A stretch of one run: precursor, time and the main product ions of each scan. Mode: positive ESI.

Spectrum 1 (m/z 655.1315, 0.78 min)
(153.9729 52)
(170.0061 119)
(171.9857 197)
(178.0120 83)
(188.0184 96)
(189.9978 521)
(196.0242 725)
(197.0263 70)
(207.0161 53)
(214.0363 786)
(215.0392 78)
(224.0576 999)
(225.0606 115)
(226.0548 40)
(242.0695 604)
(243.0725 75)
(394.0574 41)
(414.0480 47)

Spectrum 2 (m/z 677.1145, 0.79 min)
(211.9824 92)
(264.0537 73)
(380.0632 43)
(400.0546 76)
(402.0514 25)
(416.1453 28)
(452.1228 999)
(453.1265 245)
(454.1203 342)
(455.1231 61)
(581.1153 68)
(582.1170 23)
(583.1130 29)
(641.1373 840)
(642.1396 266)
(643.1354 342)
(644.1376 73)
(677.1137 269)

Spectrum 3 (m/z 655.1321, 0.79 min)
(107.0576 46)
(153.9734 53)
(170.0061 112)
(171.9856 220)
(178.0119 82)
(188.0188 105)
(189.9981 476)
(191.0007 39)
(196.0244 753)
(197.0276 78)
(207.0166 55)
(214.0364 854)
(215.0396 88)
(224.0579 999)
(225.0609 122)
(242.0697 597)
(243.0728 76)
(414.0476 40)

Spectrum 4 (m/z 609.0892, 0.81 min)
(107.0574 66)
(153.9734 95)
(171.9858 390)
(178.0124 60)
(189.9980 94)
(196.0244 510)
(197.0276 51)
(214.0365 999)
(215.0396 99)
(238.0383 155)
(312.9849 87)
(367.0341 453)
(368.0370 81)
(385.0453 435)
(386.0478 74)
(555.1006 45)
(591.0777 48)
(609.0892 70)

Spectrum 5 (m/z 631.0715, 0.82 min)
(196.0242 22)
(214.0367 47)
(278.0340 22)
(367.0342 30)
(385.0458 35)
(394.0424 32)
(466.1025 220)
(467.1059 48)
(468.1003 71)
(523.0345 20)
(551.1031 20)
(595.0942 999)
(596.0974 292)
(597.0919 392)
(598.0956 78)
(599.0916 20)
(611.0853 22)
(631.0709 74)

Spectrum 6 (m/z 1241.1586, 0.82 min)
(385.0469 14)
(595.0947 723)
(596.0972 203)
(597.0925 290)
(598.0948 75)
(599.0906 29)
(609.0892 27)
(610.0920 16)
(611.0861 70)
(612.0892 29)
(613.0854 33)
(631.0717 999)
(632.0750 294)
(633.0694 713)
(634.0718 184)
(635.0677 148)
(636.0699 30)

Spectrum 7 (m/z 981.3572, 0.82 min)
(100.0831 999)
(101.0864 65)
(196.0245 39)
(214.0360 62)
(224.0578 156)
(242.0702 105)
(345.2289 26)
(516.2333 42)
(595.0936 69)
(597.0906 28)
(631.0720 66)
(633.0676 50)
(704.2974 35)
(945.3802 236)
(946.3828 119)
(947.3773 114)
(948.3817 36)
(981.3564 502)

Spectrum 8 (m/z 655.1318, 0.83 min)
(153.9729 54)
(170.0065 98)
(171.0368 40)
(171.9855 201)
(178.0122 72)
(188.0178 90)
(189.9979 552)
(196.0245 769)
(197.0283 79)
(207.0171 60)
(214.0364 859)
(215.0386 66)
(216.0339 37)
(224.0580 999)
(225.0616 117)
(242.0697 640)
(243.0723 57)
(394.0578 38)

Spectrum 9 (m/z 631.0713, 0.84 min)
(196.0245 25)
(214.0366 45)
(278.0343 21)
(367.0341 29)
(385.0451 35)
(394.0424 33)
(466.1027 216)
(467.1063 52)
(468.1005 70)
(523.0352 19)
(551.1031 20)
(595.0943 999)
(596.0970 282)
(597.0918 390)
(598.0946 75)
(599.0917 22)
(611.0861 21)
(631.0708 73)

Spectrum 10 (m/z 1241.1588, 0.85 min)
(385.0459 13)
(595.0948 739)
(596.0974 215)
(597.0923 311)
(598.0946 80)
(599.0916 28)
(609.0896 24)
(610.0916 14)
(611.0867 66)
(612.0901 26)
(613.0846 30)
(631.0719 999)
(632.0748 286)
(633.0695 701)
(634.0723 189)
(635.0669 145)
(636.0693 31)

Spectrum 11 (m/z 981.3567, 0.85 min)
(100.0831 999)
(101.0865 82)
(214.0359 62)
(224.0580 177)
(242.0697 109)
(516.2342 50)
(595.0939 140)
(596.0959 49)
(597.0903 53)
(631.0706 104)
(632.0739 35)
(633.0696 75)
(704.3013 35)
(945.3792 257)
(946.3829 116)
(947.3786 125)
(948.3819 42)
(981.3569 522)

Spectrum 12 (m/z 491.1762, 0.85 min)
(100.0831 812)
(101.0867 68)
(107.0570 44)
(170.0071 114)
(178.0125 86)
(188.0187 91)
(196.0243 779)
(197.0275 81)
(214.0365 999)
(215.0387 131)
(216.0332 43)
(224.0576 417)
(225.0611 43)
(242.0695 206)
(281.1427 73)
(337.2085 78)
(338.2119 48)
(371.2121 69)

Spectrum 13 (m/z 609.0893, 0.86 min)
(107.0575 69)
(153.9736 89)
(171.9857 389)
(178.0121 57)
(189.9979 95)
(196.0244 479)
(197.0275 49)
(214.0364 999)
(215.0395 100)
(238.0384 146)
(312.9844 85)
(367.0341 429)
(368.0370 71)
(385.0453 397)
(386.0482 70)
(555.1006 40)
(591.0787 41)
(609.0894 63)

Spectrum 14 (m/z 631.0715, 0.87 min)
(196.0244 19)
(214.0367 42)
(278.0333 21)
(367.0345 27)
(385.0456 30)
(394.0421 33)
(466.1024 217)
(467.1062 51)
(468.0998 72)
(523.0344 22)
(551.1041 19)
(595.0940 999)
(596.0968 279)
(597.0916 376)
(598.0940 77)
(599.0912 21)
(611.0858 21)
(631.0714 67)

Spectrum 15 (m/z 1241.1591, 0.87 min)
(385.0447 10)
(595.0944 790)
(596.0977 220)
(597.0922 313)
(598.0947 85)
(599.0905 28)
(609.0887 18)
(610.0919 12)
(611.0871 50)
(612.0887 21)
(613.0834 19)
(631.0714 999)
(632.0743 295)
(633.0687 722)
(634.0713 193)
(635.0668 141)
(636.0681 33)
(636.2839 11)

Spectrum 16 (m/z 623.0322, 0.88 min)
(171.9856 110)
(196.0249 101)
(214.0363 242)
(331.9443 100)
(351.9518 73)
(367.0342 145)
(385.0449 194)
(393.9646 198)
(413.9711 137)
(415.9659 128)
(455.9826 195)
(475.9906 182)
(477.9857 353)
(540.0047 910)
(541.0070 107)
(558.0151 292)
(609.0882 79)
(623.0319 999)

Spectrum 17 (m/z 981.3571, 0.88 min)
(100.0831 999)
(196.0245 103)
(214.0358 117)
(224.0583 331)
(242.0700 208)
(345.2312 99)
(516.2341 120)
(595.0952 351)
(596.0965 98)
(597.0903 174)
(631.0710 281)
(632.0734 92)
(633.0706 211)
(704.2993 94)
(945.3817 426)
(946.3857 199)
(947.3775 190)
(981.3555 874)

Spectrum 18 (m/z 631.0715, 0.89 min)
(196.0242 20)
(214.0362 40)
(278.0336 29)
(328.1659 26)
(367.0341 23)
(385.0455 24)
(394.0418 38)
(466.1023 283)
(467.1054 62)
(468.1002 94)
(523.0340 27)
(551.1046 24)
(595.0939 999)
(596.0969 298)
(597.0918 388)
(598.0945 80)
(599.0911 21)
(631.0717 65)

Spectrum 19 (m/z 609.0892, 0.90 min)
(107.0575 59)
(153.9731 74)
(171.9857 404)
(178.0123 51)
(189.9984 104)
(196.0244 440)
(197.0281 41)
(214.0365 999)
(215.0401 108)
(238.0386 138)
(312.9840 72)
(367.0338 412)
(368.0375 64)
(385.0452 384)
(386.0486 64)
(555.1027 44)
(591.0789 44)
(609.0894 60)

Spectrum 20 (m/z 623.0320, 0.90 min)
(214.0361 99)
(289.9313 53)
(331.9444 104)
(351.9510 69)
(353.9474 44)
(367.0345 56)
(385.0449 62)
(393.9636 198)
(413.9711 116)
(415.9667 117)
(455.9835 162)
(457.9797 53)
(475.9901 187)
(477.9862 325)
(540.0042 859)
(541.0075 97)
(558.0154 279)
(623.0320 999)

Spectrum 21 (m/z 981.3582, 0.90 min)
(100.0833 577)
(170.0981 97)
(196.0240 104)
(214.0369 157)
(224.0579 565)
(225.0616 76)
(242.0694 371)
(327.2173 100)
(345.2303 186)
(516.2349 191)
(595.0953 125)
(631.0764 78)
(704.2999 112)
(945.3798 446)
(946.3857 246)
(947.3801 212)
(948.3798 90)
(981.3558 999)

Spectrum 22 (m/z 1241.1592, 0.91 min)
(595.0957 828)
(596.0969 271)
(597.0930 377)
(598.0928 60)
(599.0869 25)
(609.0777 31)
(611.0895 27)
(631.0718 999)
(632.0717 227)
(633.0688 587)
(634.0717 134)
(634.2872 20)
(635.0673 105)
(636.0687 26)
(636.2831 211)
(636.4160 41)
(637.0793 20)
(637.2838 48)

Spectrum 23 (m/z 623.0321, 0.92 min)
(214.0358 51)
(287.9359 41)
(289.9320 71)
(331.9450 111)
(351.9515 89)
(353.9477 46)
(393.9641 215)
(413.9715 135)
(415.9667 130)
(455.9839 177)
(457.9806 61)
(475.9902 194)
(477.9855 363)
(478.9837 40)
(540.0043 938)
(541.0074 120)
(558.0147 311)
(623.0318 999)

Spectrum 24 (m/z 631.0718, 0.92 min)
(100.9943 34)
(156.1159 26)
(187.0769 41)
(214.0355 29)
(278.0312 25)
(328.1651 96)
(385.0464 30)
(394.0400 34)
(466.1028 260)
(467.1053 75)
(468.1018 70)
(523.0349 28)
(551.1031 28)
(595.0945 999)
(596.0962 296)
(597.0909 395)
(598.0941 79)
(631.0736 70)

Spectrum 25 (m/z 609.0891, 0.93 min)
(171.9857 422)
(189.9982 128)
(196.0242 519)
(197.0277 68)
(214.0364 999)
(215.0390 107)
(216.0857 63)
(238.0387 129)
(367.0350 378)
(368.0411 82)
(385.0445 399)
(386.0480 85)
(446.1591 64)
(575.1461 201)
(591.0743 60)
(606.4071 91)
(607.4134 67)
(609.0890 62)

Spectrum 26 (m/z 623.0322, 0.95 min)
(289.9323 52)
(291.9278 37)
(331.9439 101)
(351.9516 71)
(353.9468 48)
(373.9576 37)
(393.9646 188)
(413.9719 129)
(415.9666 124)
(455.9832 156)
(457.9792 54)
(475.9902 191)
(477.9862 355)
(478.9861 37)
(540.0044 864)
(541.0069 102)
(558.0149 289)
(623.0316 999)

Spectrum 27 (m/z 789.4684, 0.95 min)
(134.0717 586)
(156.1167 169)
(180.0830 104)
(212.1114 138)
(229.1390 336)
(257.1371 74)
(385.2038 157)
(387.2193 146)
(402.2894 156)
(419.2132 107)
(437.1879 159)
(610.3672 99)
(638.3668 316)
(639.3693 126)
(771.4561 999)
(772.4589 441)
(773.4651 178)
(789.4688 402)

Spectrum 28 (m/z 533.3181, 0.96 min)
(105.0414 32)
(119.0580 13)
(163.0662 13)
(249.1414 19)
(281.0801 12)
(292.1806 44)
(307.0609 149)
(308.0668 22)
(309.0773 22)
(337.2092 76)
(383.1153 16)
(388.1997 12)
(406.2144 999)
(407.2169 226)
(408.2185 29)
(419.2828 13)
(530.3088 13)
(533.3168 651)

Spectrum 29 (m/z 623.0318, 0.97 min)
(269.9238 45)
(289.9319 61)
(290.9149 41)
(331.9447 106)
(351.9505 74)
(353.9486 44)
(393.9643 200)
(413.9708 120)
(415.9672 116)
(455.9832 180)
(457.9791 59)
(475.9904 195)
(477.9857 349)
(478.9831 39)
(540.0042 824)
(541.0062 93)
(558.0154 285)
(623.0316 999)

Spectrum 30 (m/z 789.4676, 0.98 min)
(134.0718 516)
(156.1157 178)
(180.0836 103)
(212.1107 143)
(229.1389 319)
(257.1361 85)
(385.2044 122)
(387.2205 142)
(402.2891 177)
(419.2121 104)
(437.1891 134)
(513.3143 78)
(638.3671 277)
(639.3708 98)
(771.4564 999)
(772.4609 498)
(773.4649 180)
(789.4673 353)

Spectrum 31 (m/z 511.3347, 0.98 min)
(97.0351 241)
(100.0832 262)
(146.0941 503)
(153.9728 89)
(171.9855 155)
(175.1278 93)
(203.1264 153)
(210.0531 381)
(211.0366 999)
(211.1160 121)
(252.1820 459)
(253.1866 126)
(266.0835 115)
(267.0663 325)
(337.2052 112)
(338.2174 293)
(366.2187 197)
(493.3235 103)

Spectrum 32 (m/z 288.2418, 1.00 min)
(70.0305 90)
(71.0519 39)
(81.0363 25)
(83.0556 25)
(88.0448 521)
(89.0497 33)
(95.0555 58)
(105.0424 52)
(106.0577 999)
(109.0730 32)
(133.0750 29)
(161.0748 48)
(226.2025 49)
(227.1846 632)
(228.1881 113)
(270.2295 183)
(271.2336 42)
(288.2409 33)

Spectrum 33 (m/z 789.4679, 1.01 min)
(134.0719 353)
(156.1150 95)
(180.0822 102)
(212.1105 175)
(229.1389 279)
(240.1089 59)
(257.1355 91)
(387.2196 103)
(402.2888 87)
(419.2137 90)
(610.3690 60)
(628.3784 65)
(638.3636 308)
(639.3679 123)
(771.4562 999)
(772.4597 469)
(773.4615 134)
(789.4662 337)

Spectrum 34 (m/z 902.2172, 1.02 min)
(437.1862 53)
(762.1932 449)
(763.1991 174)
(764.1920 153)
(798.1631 96)
(800.1638 77)
(806.2173 337)
(807.2153 130)
(808.2163 181)
(809.2164 67)
(842.1953 169)
(843.2018 60)
(844.1931 118)
(866.2432 460)
(867.2441 301)
(868.2425 273)
(869.2421 99)
(902.2172 999)

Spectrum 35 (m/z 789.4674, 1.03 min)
(134.0718 284)
(156.1158 65)
(180.0823 129)
(212.1114 178)
(229.1398 315)
(230.1257 65)
(257.1356 106)
(387.2215 76)
(402.2903 92)
(419.2133 99)
(513.3152 73)
(628.3809 64)
(638.3652 321)
(639.3690 114)
(771.4557 999)
(772.4601 482)
(773.4659 157)
(789.4681 390)

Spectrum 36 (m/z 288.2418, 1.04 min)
(70.0318 114)
(79.0210 55)
(88.0445 430)
(95.0552 72)
(105.0432 110)
(106.0580 999)
(107.0579 94)
(109.0731 143)
(111.0512 61)
(128.0812 95)
(153.0578 97)
(161.0748 69)
(198.1662 73)
(227.1851 849)
(228.1877 127)
(268.2510 74)
(270.2300 220)
(271.2307 45)

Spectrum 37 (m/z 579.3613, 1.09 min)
(105.0411 18)
(167.0474 17)
(178.0261 18)
(262.1288 19)
(278.1239 17)
(280.1397 22)
(292.1762 106)
(337.2101 17)
(420.2304 760)
(421.2338 162)
(422.2357 28)
(452.2563 487)
(453.2610 131)
(454.2677 17)
(547.3335 151)
(548.3376 29)
(576.3960 28)
(579.3602 999)

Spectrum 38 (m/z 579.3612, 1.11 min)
(178.0269 28)
(262.1297 45)
(280.1375 43)
(292.1768 103)
(293.1818 40)
(337.2071 34)
(419.2859 22)
(420.2306 811)
(421.2350 185)
(422.2356 44)
(434.2434 27)
(452.2584 451)
(453.2636 136)
(547.3320 159)
(548.3350 56)
(549.3347 21)
(576.3979 47)
(579.3593 999)

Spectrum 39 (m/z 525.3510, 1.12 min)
(95.0567 48)
(100.0834 294)
(105.0400 67)
(129.0271 65)
(146.0944 304)
(147.0964 101)
(203.1234 53)
(234.1708 81)
(252.1814 999)
(253.1837 169)
(270.1929 190)
(348.2110 84)
(352.2405 67)
(380.2358 246)
(381.2377 67)
(397.2987 96)
(523.3746 54)
(525.3519 52)

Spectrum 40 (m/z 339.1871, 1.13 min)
(105.0425 73)
(119.0587 65)
(121.0747 112)
(147.0928 78)
(149.0726 57)
(173.0382 54)
(200.1002 100)
(201.1082 111)
(203.0885 118)
(229.1071 192)
(230.1096 88)
(255.1235 74)
(281.1442 81)
(283.1221 278)
(293.1790 87)
(311.1865 131)
(337.2241 103)
(339.1862 999)

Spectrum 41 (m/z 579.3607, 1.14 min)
(167.0471 27)
(178.0270 31)
(262.1277 55)
(280.1410 78)
(292.1779 122)
(337.2067 57)
(420.2311 796)
(421.2331 198)
(422.2389 34)
(452.2578 558)
(453.2608 143)
(454.2632 34)
(533.2829 23)
(547.3339 137)
(548.3370 38)
(576.3959 66)
(577.4031 32)
(579.3594 999)

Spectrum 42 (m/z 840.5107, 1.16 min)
(140.0833 15)
(171.9867 17)
(182.0072 24)
(200.0198 24)
(544.2632 15)
(544.3152 36)
(562.3231 41)
(579.0677 15)
(594.3504 23)
(612.3630 16)
(677.3903 27)
(790.4789 27)
(796.4872 69)
(797.4883 23)
(808.4883 24)
(824.4861 16)
(838.2076 19)
(840.5113 999)

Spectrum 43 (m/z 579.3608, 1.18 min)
(105.0414 75)
(167.0504 80)
(262.1293 258)
(280.1413 251)
(281.1450 92)
(292.1770 122)
(293.1794 102)
(337.2074 96)
(393.2231 59)
(420.2296 897)
(421.2286 191)
(448.1660 106)
(452.2574 463)
(453.2545 69)
(547.3299 61)
(576.4015 324)
(577.3965 206)
(579.3615 999)

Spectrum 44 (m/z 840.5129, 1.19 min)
(140.0834 116)
(171.9864 51)
(182.0077 94)
(200.0192 135)
(200.1097 49)
(353.0182 53)
(521.0146 38)
(544.3136 30)
(552.1446 41)
(562.3234 32)
(579.0577 88)
(677.3890 29)
(778.1855 57)
(779.1815 32)
(780.1794 33)
(796.4914 72)
(838.2064 56)
(840.5129 999)

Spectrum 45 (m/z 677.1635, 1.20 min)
(182.0068 109)
(184.0233 685)
(193.0247 102)
(200.0195 351)
(201.0512 999)
(211.0362 906)
(239.0334 471)
(400.0524 299)
(401.0531 98)
(402.0503 108)
(421.0934 125)
(439.1090 285)
(441.1162 107)
(637.1046 148)
(638.1094 245)
(639.1044 342)
(640.1100 113)
(677.1647 174)

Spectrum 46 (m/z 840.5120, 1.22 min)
(140.0835 85)
(158.0955 30)
(171.9859 51)
(182.0083 103)
(200.0195 93)
(200.1098 39)
(353.0180 69)
(544.3168 34)
(562.3220 40)
(579.0601 76)
(742.2104 30)
(778.1853 49)
(779.1852 34)
(780.1681 35)
(796.4858 85)
(797.4882 31)
(838.2046 48)
(840.5111 999)

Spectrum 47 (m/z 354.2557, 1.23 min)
(69.0346 133)
(100.0836 253)
(107.0573 160)
(109.0735 165)
(111.0897 264)
(114.0276 311)
(121.0746 205)
(123.0904 153)
(132.0399 396)
(135.0917 179)
(146.0944 320)
(149.1099 335)
(153.1040 163)
(170.1335 489)
(184.1504 406)
(198.1661 363)
(223.1892 125)
(254.2338 999)

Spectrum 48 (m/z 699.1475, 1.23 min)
(264.1097 154)
(292.1061 165)
(419.2121 164)
(546.3155 105)
(547.3185 49)
(561.1373 47)
(563.1364 41)
(607.1420 205)
(608.1449 57)
(619.1774 235)
(620.1852 71)
(621.1772 102)
(643.1155 51)
(663.1700 999)
(664.1723 361)
(665.1697 529)
(666.1751 146)
(699.1465 348)

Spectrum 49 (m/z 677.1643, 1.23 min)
(121.0743 180)
(184.0232 817)
(198.0402 194)
(200.0194 358)
(201.0516 999)
(211.0358 744)
(211.9820 210)
(239.0340 372)
(264.0515 193)
(400.0538 961)
(401.0883 190)
(402.0498 258)
(439.1091 272)
(585.1580 273)
(621.1359 320)
(637.1048 182)
(638.1121 166)
(639.1048 236)

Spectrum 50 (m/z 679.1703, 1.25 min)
(121.0755 217)
(150.0682 221)
(184.0228 679)
(200.0195 217)
(201.0510 999)
(211.0365 707)
(239.0340 349)
(248.1144 176)
(276.1113 410)
(383.0785 192)
(393.0728 171)
(400.0528 571)
(401.0864 215)
(402.0522 185)
(439.1092 174)
(585.1594 256)
(621.1365 352)
(623.1383 257)

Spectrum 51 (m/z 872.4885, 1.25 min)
(121.0387 69)
(243.1536 60)
(244.1190 83)
(272.1162 175)
(292.0885 66)
(325.2400 174)
(355.1569 239)
(356.1620 85)
(373.1685 999)
(374.1719 256)
(403.1265 108)
(421.1380 425)
(422.1421 98)
(452.3443 614)
(453.3456 210)
(482.2607 332)
(483.2628 81)
(530.2286 156)

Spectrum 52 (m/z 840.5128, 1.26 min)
(140.0834 144)
(171.9853 69)
(182.0074 118)
(200.0206 177)
(200.1104 65)
(353.0188 74)
(521.0176 55)
(552.1456 41)
(579.0578 79)
(597.0729 40)
(742.2155 55)
(778.1818 59)
(779.1825 58)
(780.1797 48)
(796.4841 117)
(838.2044 90)
(838.4855 42)
(840.5126 999)

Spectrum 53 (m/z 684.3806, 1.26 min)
(99.0148 118)
(150.0687 326)
(156.0795 42)
(164.0862 161)
(184.0235 54)
(201.0513 71)
(248.1139 575)
(249.1161 97)
(276.1108 999)
(277.1141 182)
(290.1273 37)
(401.0879 34)
(403.2165 441)
(404.2189 122)
(530.3193 142)
(531.3237 67)
(587.1588 53)
(623.1334 59)

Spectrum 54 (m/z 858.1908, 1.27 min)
(410.0760 96)
(470.1299 46)
(581.0834 55)
(718.2028 32)
(762.1921 683)
(763.1976 249)
(764.1887 286)
(765.1932 96)
(766.1857 46)
(798.1717 100)
(799.1682 43)
(800.1683 116)
(801.1741 35)
(822.2148 704)
(823.2170 286)
(824.2150 303)
(825.2106 114)
(858.1910 999)

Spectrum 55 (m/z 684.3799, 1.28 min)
(99.0145 65)
(150.0688 208)
(151.0723 29)
(156.0799 71)
(164.0854 220)
(165.0890 33)
(201.0506 31)
(224.1486 41)
(248.1139 737)
(249.1182 99)
(276.1107 999)
(277.1136 182)
(290.1274 29)
(403.2163 505)
(404.2196 131)
(530.3196 217)
(531.3237 69)
(623.1385 34)

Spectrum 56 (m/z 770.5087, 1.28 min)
(134.0720 99)
(193.1521 126)
(211.1629 122)
(229.1386 217)
(239.1600 205)
(257.1356 150)
(335.2591 99)
(363.2550 371)
(400.2549 107)
(524.3474 120)
(542.3586 288)
(543.3611 105)
(619.4074 242)
(752.4996 999)
(753.5004 532)
(754.5027 142)
(755.4606 130)
(770.5091 955)

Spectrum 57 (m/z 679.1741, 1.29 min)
(164.0861 285)
(184.0236 350)
(200.0195 140)
(201.0518 495)
(211.0370 370)
(239.0311 150)
(248.1143 736)
(276.1108 999)
(400.0527 500)
(401.0869 147)
(402.0490 168)
(403.2160 516)
(530.3197 243)
(585.1590 187)
(599.2325 254)
(621.1374 244)
(623.1347 190)
(643.2200 192)

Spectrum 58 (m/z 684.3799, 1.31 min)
(128.0815 35)
(150.0682 71)
(156.0794 80)
(164.0854 267)
(165.0888 33)
(201.0517 31)
(224.1490 31)
(248.1139 831)
(249.1172 127)
(276.1106 999)
(277.1138 166)
(403.2159 569)
(404.2199 165)
(446.2960 33)
(530.3193 259)
(531.3242 90)
(681.1974 116)
(682.2009 58)

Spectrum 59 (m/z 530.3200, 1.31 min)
(100.0844 23)
(105.0421 40)
(121.0357 28)
(131.0605 21)
(150.0687 52)
(156.0802 24)
(164.0857 692)
(165.0883 114)
(224.1478 70)
(248.1138 999)
(249.1192 124)
(276.1102 589)
(277.1134 87)
(403.2141 171)
(404.2166 31)
(405.2238 23)
(406.2104 114)
(530.3163 50)

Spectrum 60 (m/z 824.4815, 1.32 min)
(100.0823 20)
(134.0715 32)
(337.2089 34)
(395.1858 49)
(423.1829 79)
(424.1949 20)
(441.2014 32)
(456.2463 57)
(488.2466 34)
(528.2675 26)
(556.2641 52)
(557.2660 41)
(669.3490 72)
(778.4801 24)
(779.4777 23)
(783.4643 24)
(822.4788 44)
(824.4813 999)

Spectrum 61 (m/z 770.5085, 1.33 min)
(134.0718 135)
(193.1520 163)
(211.1643 145)
(229.1393 185)
(239.1607 231)
(257.1360 205)
(335.2607 102)
(363.2564 393)
(364.2610 105)
(400.2526 120)
(542.3573 256)
(543.3592 100)
(619.4051 250)
(620.4082 102)
(752.4978 999)
(753.5013 500)
(754.5032 140)
(770.5088 833)

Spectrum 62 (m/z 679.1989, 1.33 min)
(164.0855 85)
(184.0231 47)
(201.0505 58)
(248.1139 244)
(276.1106 233)
(403.2167 126)
(431.1121 40)
(530.3187 65)
(541.1905 107)
(585.1660 41)
(599.2346 412)
(600.2372 150)
(601.2333 56)
(621.1358 41)
(643.2255 335)
(644.2269 109)
(645.2238 51)
(679.2007 999)

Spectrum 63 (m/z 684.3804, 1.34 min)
(150.0679 46)
(156.0788 104)
(164.0859 319)
(248.1136 967)
(249.1172 182)
(276.1105 999)
(277.1143 165)
(403.2166 621)
(404.2192 174)
(530.3198 274)
(531.3233 89)
(599.2327 93)
(601.2344 67)
(643.2207 60)
(644.2244 42)
(645.2255 58)
(681.1995 288)
(682.1992 142)

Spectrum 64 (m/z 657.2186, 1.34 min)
(86.0653 115)
(123.0908 77)
(180.0276 81)
(182.0076 87)
(193.0241 162)
(198.0402 999)
(199.0424 87)
(200.0188 301)
(211.0364 813)
(212.0392 122)
(215.0678 927)
(216.0711 135)
(239.0337 344)
(415.1396 105)
(419.1710 97)
(435.1074 148)
(453.1201 148)
(657.2185 160)

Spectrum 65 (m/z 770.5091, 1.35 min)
(134.0717 96)
(193.1510 139)
(211.1633 101)
(229.1387 166)
(239.1606 193)
(257.1358 191)
(335.2606 108)
(353.2350 88)
(363.2563 357)
(400.2531 126)
(542.3566 239)
(543.3584 83)
(619.4059 244)
(620.4101 91)
(752.4979 999)
(753.4993 481)
(754.5038 130)
(770.5082 781)

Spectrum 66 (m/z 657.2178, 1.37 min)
(86.0657 95)
(180.0289 72)
(182.0076 69)
(193.0235 112)
(198.0402 999)
(199.0412 105)
(200.0200 320)
(211.0368 863)
(212.0392 77)
(215.0680 953)
(216.0720 85)
(239.0322 355)
(415.1382 81)
(419.1721 71)
(435.1106 122)
(443.1346 82)
(453.1216 169)
(657.2175 163)

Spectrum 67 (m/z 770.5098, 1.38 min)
(134.0718 145)
(193.1511 198)
(211.1635 167)
(229.1387 184)
(239.1602 238)
(257.1359 213)
(335.2601 129)
(363.2562 394)
(400.2537 139)
(524.3470 93)
(542.3577 240)
(543.3588 113)
(619.4080 191)
(620.4088 103)
(752.4986 999)
(753.5016 521)
(754.5076 123)
(770.5099 878)

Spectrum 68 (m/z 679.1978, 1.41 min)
(201.0509 51)
(248.1125 98)
(276.1104 85)
(401.1442 45)
(431.1132 102)
(435.1082 50)
(541.1905 103)
(575.1553 83)
(599.2329 308)
(600.2372 144)
(601.2325 50)
(633.1944 192)
(634.1953 71)
(635.1967 106)
(643.2240 232)
(644.2285 89)
(677.1855 776)
(679.1968 999)

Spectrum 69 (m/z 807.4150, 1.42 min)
(134.0712 89)
(164.0856 999)
(165.0891 102)
(192.0833 383)
(210.1685 102)
(220.0811 357)
(238.1664 111)
(270.1140 95)
(326.1436 210)
(352.1457 172)
(379.1357 182)
(461.2180 479)
(462.2206 136)
(517.2455 509)
(518.2498 132)
(616.3151 551)
(617.3171 225)
(807.4155 366)

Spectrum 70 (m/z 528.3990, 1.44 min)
(86.0649 477)
(87.0679 29)
(97.0348 19)
(100.0827 38)
(146.0938 20)
(156.1161 347)
(157.1207 28)
(164.0850 18)
(200.1463 935)
(201.1493 134)
(214.0352 39)
(227.0681 61)
(228.1437 999)
(229.1472 147)
(283.0992 44)
(301.2390 51)
(317.1204 19)
(404.2359 63)

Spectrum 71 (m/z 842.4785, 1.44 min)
(199.1256 663)
(272.1160 226)
(325.2389 166)
(343.1561 567)
(357.1728 758)
(358.1759 153)
(391.1254 325)
(405.1411 277)
(438.3286 258)
(452.3464 164)
(470.2602 999)
(471.2646 303)
(518.2286 448)
(523.3834 197)
(808.2328 993)
(809.2355 443)
(810.2332 311)
(842.4897 204)

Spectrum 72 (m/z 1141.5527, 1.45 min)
(321.1850 42)
(349.1792 71)
(663.3226 38)
(677.1885 57)
(678.1868 37)
(679.1934 59)
(696.3223 36)
(765.3769 102)
(766.3796 54)
(793.3685 90)
(794.3735 48)
(1016.5121 42)
(1044.5057 64)
(1045.4994 52)
(1113.5573 405)
(1114.5613 174)
(1115.5673 92)
(1141.5527 999)

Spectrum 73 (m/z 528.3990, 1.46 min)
(86.0652 645)
(87.0690 43)
(100.0827 41)
(105.0402 18)
(146.0931 25)
(156.1162 376)
(157.1188 57)
(200.1468 999)
(201.1495 146)
(211.1157 19)
(214.0353 37)
(227.0689 71)
(228.1438 942)
(229.1468 156)
(283.0974 48)
(299.1107 19)
(301.2377 50)
(404.2315 26)

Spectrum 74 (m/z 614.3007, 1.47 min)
(86.0651 29)
(111.0528 34)
(134.0716 51)
(172.0904 28)
(199.0784 32)
(206.1004 57)
(212.0683 113)
(216.0849 999)
(217.0881 138)
(234.0969 90)
(244.1180 105)
(268.0979 46)
(286.1114 24)
(312.1705 61)
(325.1589 67)
(381.1869 24)
(399.2001 57)
(501.2126 30)

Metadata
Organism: Lyngbya sp.
Mass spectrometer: impact HD
Study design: Crude extracts of field-collected -cultured Moorena bouillonii and related Lyngbya cyanobacteria from many tropical sites were profiled by LC-MS/MS for molecular networking. Samples include QC and analysis blanks; sites include shrimp-associated and non-associated collections.
Material: cyanobacterial biomass
Extract: dichloromethane-methanol (2:1)
Setting: Puerto Rico
Title: Moorena bouillonii extracts
